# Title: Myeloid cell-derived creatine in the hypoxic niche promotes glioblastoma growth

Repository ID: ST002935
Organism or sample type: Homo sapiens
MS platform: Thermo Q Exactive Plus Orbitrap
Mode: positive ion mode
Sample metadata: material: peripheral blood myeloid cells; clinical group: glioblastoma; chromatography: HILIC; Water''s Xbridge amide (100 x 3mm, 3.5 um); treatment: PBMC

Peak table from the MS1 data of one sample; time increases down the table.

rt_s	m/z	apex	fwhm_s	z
450	422.6566	1.7e4	18	-
450	265.2124	1.6e4	14	-
450	138.0661	1.5e4	16	-
450	174.8489	1.4e4	24	-
450	95.0561	1.2e4	16	-
452	74.0964	2.7e5	144	-
452	88.1120	4.0e4	48	-
452	549.0148	3.8e4	8	-
452	548.7638	3.4e4	12	-
452	94.0652	2.9e4	16	-
452	180.1019	2.2e4	28	-
452	434.6364	1.4e4	14	-
452	248.8378	1.3e4	14	-
454	124.0869	2.0e5	154	-
454	115.0866	1.2e5	24	-
454	378.6750	3.6e4	36	-
454	320.7165	3.5e4	52	-
454	248.7814	3.0e4	44	-
454	322.7138	2.3e4	40	-
454	215.2562	2.0e4	74	-
454	271.8931	1.9e4	20	-
454	183.1239	1.7e4	32	-
456	81.9878	3.3e5	34	-
456	104.0706	3.0e5	28	-
456	122.9245	2.7e4	18	-
456	262.7582	2.5e4	62	-
456	436.6336	2.4e4	46	-
456	454.6050	2.3e4	24	-
456	228.8182	2.2e4	22	-
456	420.6600	1.7e4	14	-
456	83.0691	1.7e4	16	-
456	107.0604	1.2e4	18	-
458	74.0600	3.2e5	68	-
458	77.0709	5.9e4	16	-
458	89.0705	3.8e4	78	-
458	75.0917	2.7e4	16	-
458	344.7302	1.5e4	20	-
460	146.1707	4.0e4	12	-
460	273.1208	3.8e4	94	-
460	123.9408	3.3e4	76	-
460	216.1707	2.9e4	22	-
460	189.1232	2.7e4	24	-
460	246.8405	2.6e4	34	-
460	174.1601	2.5e4	40	-
460	160.1162	1.5e4	20	-
460	197.9564	1.3e4	16	-
462	186.8282	5.9e4	60	-
462	116.8908	3.8e4	76	-
462	137.0589	2.9e4	36	-
462	447.3465	2.8e4	50	-
462	156.1383	2.5e4	40	-
462	254.8546	2.0e4	22	-
462	134.1065	1.9e4	30	-
462	139.1229	1.8e4	26	-
462	240.9841	1.7e4	18	-
462	509.2870	1.7e4	14	-
462	207.1129	1.6e4	10	-
462	183.0324	1.5e4	14	-
464	139.0179	4.9e4	58	-
464	305.1858	3.6e4	8	-
464	215.9315	3.2e4	70	-
464	155.1178	2.7e4	80	-
466	232.8074	2.9e4	46	-
466	194.8988	2.4e4	30	-
466	61.0480	1.4e4	16	-
468	436.3182	3.5e4	44	-
468	254.9110	3.5e4	40	-
468	270.8850	3.4e4	22	-
468	339.0173	3.2e4	26	-
468	178.9248	2.5e4	54	-
468	184.1809	1.9e4	30	-
468	174.8958	1.7e4	14	-
470	81.9878	4.1e5	12	-
470	218.9432	2.1e5	54	-
470	84.0574	9.2e4	60	-
470	138.9194	7.4e4	52	-
470	214.8360	4.7e4	62	-
470	262.9774	3.5e4	20	-
470	207.0784	3.5e4	30	-
470	158.9961	2.9e4	56	-
470	296.9272	2.8e4	18	-
470	80.9868	2.7e4	50	-
470	297.9906	2.6e4	8	-
470	128.1069	2.4e4	54	-
470	156.0767	2.0e4	44	-
470	234.8913	1.9e4	28	-
470	91.0946	1.8e4	18	-
470	247.0039	1.7e4	16	-
470	344.8172	1.6e4	8	-
470	256.9084	1.5e4	12	-
472	74.0600	3.5e5	60	-
472	104.9923	3.4e5	58	-
472	294.9292	1.0e5	28	-
472	184.0454	8.5e4	50	-
472	186.9953	7.8e4	62	-
472	105.1041	7.1e4	12	-
472	104.1026	6.9e4	10	-
472	261.1309	6.7e4	148	-
472	240.0655	6.3e4	98	-
472	116.1070	5.6e4	48	-
472	238.9873	5.3e4	64	-
472	172.0968	5.1e4	142	-
472	453.2092	3.8e4	58	-
472	98.9748	3.6e4	28	-
472	256.9736	2.9e4	30	-
472	163.9720	2.6e4	40	-
472	187.1077	2.5e4	92	-
472	198.2091	2.4e4	14	-
472	98.0600	2.3e4	44	-
472	137.1074	2.1e4	38	-
472	129.0740	1.9e4	12	-
472	124.0240	1.8e4	22	-
472	197.8733	1.7e4	14	-
474	237.9789	3.4e5	58	1
474	146.0188	3.0e5	56	-
474	78.9557	2.4e5	56	-
474	140.0016	2.1e5	70	-
474	225.0719	2.0e5	88	1
474	278.9557	1.6e5	52	-
474	260.0442	1.1e5	32	-
474	196.9523	1.1e5	26	-
474	91.0583	9.5e4	187	-
474	100.0756	8.0e4	156	-
474	112.0505	7.6e4	96	-
474	234.9171	6.8e4	62	-
474	183.0614	6.2e4	92	-
474	213.9344	6.1e4	76	-
474	93.0650	5.9e4	125	-
474	262.9820	5.8e4	20	-
474	479.3590	5.5e4	12	-
474	146.1588	5.1e4	30	-
474	152.8882	5.0e4	46	-
474	319.9817	4.8e4	32	-
474	102.0913	4.5e4	44	-
474	360.9577	4.3e4	22	-
474	180.0444	4.1e4	54	-
474	220.9413	3.9e4	18	-
474	106.9716	3.9e4	20	-
474	224.0879	3.9e4	80	-
474	195.9684	3.7e4	50	-
474	106.0393	3.6e4	30	-
474	156.8775	3.5e4	62	-
474	148.1138	3.2e4	12	-
474	304.0078	3.2e4	24	-
474	152.0818	2.9e4	100	-
474	98.0713	2.8e4	26	-
474	376.9318	2.8e4	20	-
474	93.0447	2.5e4	70	-
474	196.9613	2.5e4	22	-
474	323.0024	2.3e4	18	-
474	328.8429	2.2e4	22	-
474	336.9134	2.1e4	28	-
474	223.0525	2.1e4	20	-
474	268.8312	1.7e4	24	-
476	150.0583	3.6e5	14	1
476	206.0774	2.3e5	100	-
476	202.9692	2.1e5	52	-
476	199.0390	1.7e5	92	-
476	161.9927	8.6e4	60	-
476	77.0709	7.3e4	60	-
476	127.0866	7.2e4	321	-
476	128.9535	7.1e4	54	-
476	218.0336	6.9e4	42	-
476	158.1176	6.7e4	20	-
476	206.0274	6.2e4	40	-
476	398.2408	4.1e4	24	-
476	282.0260	3.8e4	38	-
476	300.9461	3.3e4	24	-
476	179.9944	3.3e4	44	-
476	338.9763	2.9e4	50	-
476	110.0601	2.9e4	14	-
476	111.0553	2.8e4	70	-
476	208.1623	2.5e4	20	-
476	405.2097	2.3e4	40	-
476	158.0124	2.1e4	30	-
478	104.0706	2.3e5	20	-
478	72.0808	2.1e5	160	-
478	147.1623	1.1e5	42	-
478	112.1121	9.8e4	44	-
478	162.8994	5.1e4	50	-
478	269.1074	4.6e4	34	-
478	171.1127	4.0e4	14	-
478	254.9610	3.9e4	70	-
478	127.1230	3.5e4	36	-
478	213.1233	3.2e4	46	-
478	164.1282	3.1e4	16	-
478	352.8874	3.0e4	40	-
478	75.0917	2.9e4	16	-
478	284.9723	2.8e4	44	-
478	237.2324	2.7e4	20	-
478	437.0428	2.5e4	66	-
478	226.8207	2.4e4	28	-
478	318.9477	2.2e4	24	-
480	346.3312	1.1e5	16	-
480	146.1591	6.4e4	12	-
480	246.2306	6.4e4	22	-
480	180.9873	4.1e4	36	-
480	139.9147	4.0e4	38	-
480	160.1808	2.9e4	52	-
480	126.0662	2.8e4	60	-
480	318.3000	2.8e4	22	-
480	146.1176	2.6e4	28	-
480	216.9396	2.3e4	26	-
480	284.1703	2.1e4	182	-
482	113.1073	1.6e5	18	-
482	394.2892	1.5e5	46	-
482	125.0709	1.4e5	156	-
482	414.2150	1.3e5	12	-
482	217.1046	5.9e4	18	-
482	229.2274	5.4e4	14	-
482	97.0760	4.7e4	134	-
482	69.0448	4.2e4	50	-
482	62.9819	3.5e4	56	-
482	152.0706	3.1e4	102	-
482	229.1410	2.9e4	18	-
482	196.1179	2.2e4	72	-
482	165.0134	2.2e4	28	-
482	189.1230	2.0e4	22	-
482	302.7449	1.8e4	16	-
482	234.8339	1.8e4	24	-
484	166.1073	2.5e5	10	-
484	88.0757	1.9e5	167	-
484	246.2064	1.7e5	14	-
484	262.2013	1.3e5	16	-
484	170.1287	1.3e5	18	-
484	119.0833	1.1e5	10	-
484	158.0403	8.1e4	10	-
484	129.1022	6.7e4	46	-
484	147.1128	4.8e4	54	-
484	245.1150	4.8e4	18	-
484	73.0760	4.6e4	12	-
484	135.1015	3.1e4	50	-
484	89.1073	2.9e4	36	-
484	190.1073	2.5e4	14	-
484	308.0907	2.2e4	22	-
484	348.7245	1.8e4	22	-
484	202.1437	1.7e4	22	-
484	405.0527	1.7e4	16	-
486	130.0863	2.3e5	186	-
486	202.1801	1.2e5	112	-
486	118.0920	8.7e4	8	-
486	106.0862	7.7e4	24	-
486	230.1863	5.6e4	16	-
486	84.0807	4.8e4	171	-
486	177.1364	4.8e4	12	-
486	263.2444	4.3e4	8	-
486	208.0750	4.0e4	34	-
486	208.1331	3.3e4	24	-
486	123.0845	3.1e4	42	-
486	151.0865	2.9e4	48	-
486	194.8988	2.7e4	20	-
486	96.0443	2.4e4	30	-
486	167.1179	2.3e4	42	-
486	252.9188	2.3e4	48	-
486	230.2478	2.2e4	64	-
488	202.1549	7.3e4	12	-
488	123.0916	3.9e4	26	-
490	210.8467	2.4e4	14	-
490	146.9255	1.9e4	24	-
492	117.1134	3.8e5	18	-
492	104.1026	7.6e4	10	-
492	80.9538	2.8e4	24	-
492	60.0576	2.7e4	16	-
492	106.0525	2.2e4	8	-
492	200.1279	2.2e4	18	-
492	149.0708	2.1e4	14	-
494	94.0651	5.6e4	8	-
494	256.9736	3.2e4	16	-
494	117.1022	2.7e4	28	-
494	147.9980	2.6e4	52	-
494	248.7814	2.4e4	10	-
494	247.0039	2.1e4	14	-
494	86.0236	1.4e4	12	-
496	144.9274	2.7e5	52	-
496	100.1120	1.4e5	175	-
496	176.8752	1.2e5	48	-
496	122.9454	1.2e5	54	-
496	105.1040	9.3e4	10	-
496	60.0640	6.8e4	22	-
496	258.1700	3.9e4	12	-
496	232.8073	2.6e4	20	-
496	136.9143	2.4e4	18	-
496	318.8904	1.7e4	14	-
496	316.9200	1.6e4	10	-
498	160.9013	3.1e5	54	-
498	136.0757	5.1e4	16	-
498	178.8734	4.0e4	40	-
498	239.9770	3.4e4	46	-
498	170.1174	3.3e4	46	-
498	165.0544	2.9e4	10	-
498	154.8855	2.6e4	16	-
498	226.0730	2.6e4	14	-
498	379.9936	2.2e4	12	-
498	226.8206	2.1e4	16	-
500	180.9782	5.7e4	20	-
500	201.0263	5.2e4	40	-
500	214.1914	4.8e4	8	-
500	360.9578	3.0e4	14	-
500	271.8933	2.0e4	16	-
500	197.1282	1.5e4	18	-
502	196.1079	1.1e5	10	-
502	65.0193	6.3e4	116	-
502	134.1176	5.5e4	12	-
502	419.3152	3.1e4	44	-
502	96.9277	3.0e4	58	-
502	304.0078	2.4e4	8	-
504	263.0315	8.5e4	56	-
504	287.2442	3.3e4	48	-
504	196.8779	3.2e4	16	-
506	204.1115	2.3e5	8	-
506	259.8924	9.5e4	22	-
508	169.9857	3.2e5	16	-
508	205.1207	2.2e5	10	-
508	348.9297	1.7e5	14	-
508	332.9559	1.7e5	8	-
508	187.9576	8.1e4	14	-
508	75.0553	6.2e4	62	-
508	244.1114	6.0e4	8	-
508	279.0932	4.5e4	18	-
508	298.0967	4.2e4	116	-
508	261.9460	3.5e4	14	-
508	98.0600	3.4e4	22	-
510	310.9741	2.5e5	12	-
510	435.9895	2.0e5	12	-
510	211.0121	1.3e5	14	-
510	295.0002	1.3e5	12	-
510	203.9321	1.1e5	16	-
510	457.9711	7.1e4	10	-
510	286.9982	7.1e4	14	-
510	321.1308	6.3e4	22	-
510	265.0167	5.6e4	10	-
510	103.0866	4.7e4	28	-
510	141.1021	4.1e4	24	-
510	226.0478	3.9e4	26	-
510	61.3073	2.6e4	12	-
512	189.0303	3.9e5	12	-
512	539.0226	3.6e5	8	-
512	393.0776	3.3e5	8	-
512	246.0219	3.2e5	12	-
512	501.0658	3.0e5	8	-
512	108.0113	2.9e5	10	-
512	518.0924	2.9e5	8	-
512	127.0189	2.6e5	10	-
512	159.1127	2.5e5	180	-
512	330.0097	2.3e5	10	-
512	273.0185	2.2e5	12	-
512	523.0480	1.8e5	8	-
512	229.1546	1.3e5	14	-
512	287.0485	1.1e5	12	-
512	288.9923	9.0e4	10	-
512	344.2275	9.0e4	88	-
512	169.1335	8.7e4	70	-
512	420.0147	8.5e4	10	-
512	185.0589	5.8e4	12	-
512	155.1541	5.8e4	18	-
512	169.0969	5.3e4	20	-
512	204.9951	5.2e4	8	-
512	160.0967	5.0e4	18	-
512	208.1332	4.9e4	74	-
512	171.1125	4.9e4	24	-
512	227.0695	4.0e4	34	-
512	137.0709	3.0e4	46	-
514	188.1756	4.0e5	92	1
514	171.1491	3.8e5	180	-
514	203.2230	3.0e5	24	1
514	128.0706	1.9e5	134	-
514	126.0287	1.6e5	8	-
514	146.0811	1.6e5	34	-
514	326.9480	1.2e5	12	-
514	246.2306	9.8e4	22	-
514	185.0213	7.9e4	32	-
514	167.0897	7.2e4	16	-
514	149.9997	7.0e4	10	-
514	215.2229	6.8e4	20	-
514	116.0682	5.1e4	18	-
514	192.1594	5.1e4	26	-
514	166.0975	4.5e4	30	-
514	122.0712	3.8e4	54	-
516	364.1204	3.2e5	8	-
516	246.2063	1.4e5	66	-
516	302.1141	1.3e5	6	-
516	262.2013	1.3e5	66	-
516	346.3312	7.4e4	76	-
516	245.0424	5.1e4	36	-
516	409.1829	4.6e4	18	-
516	139.0178	3.0e4	20	-
518	299.0435	1.5e5	8	-
518	186.1123	1.0e5	12	-
518	122.9643	4.2e4	28	-
518	138.0913	3.5e4	74	-
518	153.1021	3.1e4	34	-
520	70.0652	2.7e5	102	-
520	112.8956	2.5e5	8	-
520	243.9185	6.9e4	10	-
520	123.0916	3.0e4	62	-
520	115.0632	2.6e4	64	-
520	100.0392	2.2e4	62	-
522	230.1862	2.3e5	20	-
522	157.0971	1.3e5	42	-
522	275.8662	3.7e4	10	-
